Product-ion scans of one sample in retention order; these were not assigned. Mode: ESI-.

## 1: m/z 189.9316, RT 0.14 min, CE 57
{"productMz": [63.6630,64.1569,65.5064,100.1993], "i": [86,94,85,100]}

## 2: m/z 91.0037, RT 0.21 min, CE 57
{"productMz": [71.1479,73.6334,79.1996], "i": [93,92,100]}

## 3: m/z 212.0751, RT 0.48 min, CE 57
{"productMz": [60.4922,61.6107,73.3574,124.7190,130.6949,149.2468], "i": [80,85,80,82,87,100]}

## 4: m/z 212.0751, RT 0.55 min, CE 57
{"productMz": [92.1891,116.8369,160.3419,171.5540], "i": [85,100,77,75]}

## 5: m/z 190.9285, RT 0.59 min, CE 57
{"productMz": [50.1849,64.8696,83.2391,85.4994,100.1957,104.9193,112.2642,137.0099,138.8059], "i": [90,79,85,95,94,86,91,97,100]}

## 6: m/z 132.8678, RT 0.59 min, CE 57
{"productMz": [53.2520,54.5419,66.9827,68.7591,71.6044], "i": [88,100,94,88,93]}

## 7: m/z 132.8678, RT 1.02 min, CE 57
{"productMz": [56.0703,132.8678], "i": [1,100]}

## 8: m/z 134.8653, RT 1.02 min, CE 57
{"productMz": [134.8388,134.8653,134.8895,134.8992], "i": [2,100,1,1]}

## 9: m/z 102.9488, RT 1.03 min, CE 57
{"productMz": [50.3674,55.4461,57.3885,83.3713,84.0217,94.5039], "i": [92,100,81,91,88,93]}

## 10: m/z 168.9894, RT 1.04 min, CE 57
{"productMz": [100.0099,125.0974,128.9949,154.0105,168.9894], "i": [1,2,1,1,100]}

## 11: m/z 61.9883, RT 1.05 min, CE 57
{"productMz": [61.9883], "i": [100]}

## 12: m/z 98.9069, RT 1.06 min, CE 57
{"productMz": [51.5736,59.1343,75.2330,98.9068], "i": [6,7,6,100]}

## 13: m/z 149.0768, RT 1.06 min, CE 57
{"productMz": [65.9984,121.0819,130.0601,149.0768], "i": [1,2,1,100]}

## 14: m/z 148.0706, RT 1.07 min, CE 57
{"productMz": [65.9986,89.0272,104.9240,120.0757,121.0818,129.0540,130.0593,138.0812,148.0706], "i": [1,1,1,2,2,2,2,1,100]}

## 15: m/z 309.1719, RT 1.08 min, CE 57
{"productMz": [79.9574,95.9522,96.9601,99.0087,209.1546,309.1742], "i": [23,10,93,7,5,100]}

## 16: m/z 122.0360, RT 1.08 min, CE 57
{"productMz": [53.7269,94.0298,122.0332], "i": [35,100,56]}

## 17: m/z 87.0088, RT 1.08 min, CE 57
{"productMz": [52.6344,61.7972,87.0087], "i": [73,62,100]}

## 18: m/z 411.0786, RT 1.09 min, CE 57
{"productMz": [79.9573,95.9525,96.9601,265.1151,265.1480,367.0885], "i": [13,3,100,3,99,6]}

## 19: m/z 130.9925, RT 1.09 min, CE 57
{"productMz": [115.0852,120.8549,130.9928], "i": [67,68,100]}

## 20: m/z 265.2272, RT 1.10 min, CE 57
{"productMz": [79.9574,95.9524,96.9601], "i": [14,3,100]}

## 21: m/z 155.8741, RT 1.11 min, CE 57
{"productMz": [57.9755,155.8740], "i": [100,70]}

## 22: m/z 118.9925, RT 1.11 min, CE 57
{"productMz": [52.0404,65.0200,81.0714,118.9925], "i": [28,30,32,100]}

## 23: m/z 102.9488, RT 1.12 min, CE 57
{"productMz": [59.0138,60.5088,73.4016,87.9252,89.4737], "i": [37,35,48,100,34]}

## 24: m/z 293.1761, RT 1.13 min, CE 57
{"productMz": [71.0139,96.9602,148.0530,177.0924,192.1160,205.1238,220.1469,221.1547,236.0780,236.1054,293.1762], "i": [8,7,20,3,6,8,45,100,3,78,26]}

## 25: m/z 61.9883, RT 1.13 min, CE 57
{"productMz": [61.9883], "i": [100]}

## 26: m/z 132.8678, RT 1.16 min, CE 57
{"productMz": [50.1340,52.2702,52.7973,80.0304,80.3577,89.4479,132.8678], "i": [3,2,2,3,3,3,100]}

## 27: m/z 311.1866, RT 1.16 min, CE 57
{"productMz": [79.9574,84.0507,119.0507,183.0121,191.1470,207.1755,223.2067,249.1870,249.3142,267.1966,293.1768,311.1831], "i": [12,3,10,29,3,4,100,8,3,80,9,50]}

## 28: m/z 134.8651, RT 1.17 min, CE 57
{"productMz": [55.6888,75.7819,113.0161,134.8654], "i": [2,2,2,100]}

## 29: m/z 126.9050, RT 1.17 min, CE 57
{"productMz": [66.9797,119.0754,126.9049], "i": [2,2,100]}

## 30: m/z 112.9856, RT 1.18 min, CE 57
{"productMz": [68.9958,112.9856], "i": [100,4]}

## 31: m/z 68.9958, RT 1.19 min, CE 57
{"productMz": [53.6954,57.9899,68.9957], "i": [4,5,100]}

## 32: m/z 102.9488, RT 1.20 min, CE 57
{"productMz": [51.8344,52.5099,81.7246,87.9253,88.2288], "i": [33,30,28,100,30]}

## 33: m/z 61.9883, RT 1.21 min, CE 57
{"productMz": [61.9883], "i": [100]}

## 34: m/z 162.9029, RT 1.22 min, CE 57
{"productMz": [79.9575,92.9956,118.9927,119.0504,142.9926,162.9031], "i": [30,48,36,11,18,100]}

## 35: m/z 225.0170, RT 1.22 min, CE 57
{"productMz": [57.8989,61.9882,92.9956,96.9600,104.9274,204.9889], "i": [27,50,48,42,68,100]}

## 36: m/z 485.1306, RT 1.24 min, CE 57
{"productMz": [79.9574,96.9601,119.0501,183.0121,339.2001,441.1417,485.1329], "i": [16,8,29,46,100,8,4]}

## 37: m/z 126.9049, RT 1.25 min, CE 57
{"productMz": [126.8717,126.8828,126.9050,126.9327], "i": [1,1,100,2]}

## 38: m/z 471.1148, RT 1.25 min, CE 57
{"productMz": [79.9574,119.0499,183.0121,325.1843,427.1240], "i": [11,18,40,100,7]}

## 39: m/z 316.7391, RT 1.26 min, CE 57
{"productMz": [126.9050,316.7390], "i": [58,100]}

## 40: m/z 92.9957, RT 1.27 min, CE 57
{"productMz": [50.4882,68.6579,71.0877,71.1037,92.9958], "i": [5,6,4,5,100]}

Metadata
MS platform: Thermo Q Exactive HF hybrid Orbitrap
Run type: blank
Title: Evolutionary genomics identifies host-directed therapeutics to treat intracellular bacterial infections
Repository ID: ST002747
